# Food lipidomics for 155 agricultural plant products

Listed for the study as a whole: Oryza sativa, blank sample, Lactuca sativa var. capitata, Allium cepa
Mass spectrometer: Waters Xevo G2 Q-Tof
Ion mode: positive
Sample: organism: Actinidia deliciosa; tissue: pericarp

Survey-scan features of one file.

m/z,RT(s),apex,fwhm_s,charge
128.109,656,5.9e2,3,-
151.121,656,4.9e2,2,-
871.576,656,4.9e2,8,-
1529.427,656,3.5e2,1,-
1233.094,656,3.1e2,3,-
137.109,656,3.8e2,2,-
169.132,657,1.0e3,8,-
183.146,657,5.4e2,5,-
1220.017,657,4.2e2,5,-
301.213,657,3.9e2,3,-
1218.042,657,5.5e2,4,1
147.931,658,9.3e2,10,-
114.092,658,2.9e2,2,-
139.122,658,3.8e2,7,-
392.289,658,3.4e2,4,-
151.126,658,3.8e2,2,-
170.129,658,9.0e2,12,-
121.123,659,3.7e2,2,-
183.151,659,4.8e2,2,-
1261.117,660,3.7e2,2,-
279.162,660,3.2e2,3,-
1217.037,660,4.3e2,4,-
125.106,660,4.5e2,5,-
139.124,660,3.7e2,1,-
199.165,660,3.1e2,4,-
183.148,661,4.6e2,2,-
170.135,661,5.1e2,3,-
167.034,661,4.5e2,3,-
1261.059,661,3.4e2,3,-
1221.035,661,7.3e2,2,-
149.931,661,8.0e2,3,-
190.956,662,8.8e2,5,-
1218.018,662,4.8e2,1,-
171.150,662,3.7e2,2,-
129.101,662,5.9e2,2,-
158.154,663,3.2e2,3,-
183.150,663,5.8e2,2,-
714.496,663,3.4e2,2,-
151.117,663,3.1e2,2,-
169.131,664,8.8e2,4,-
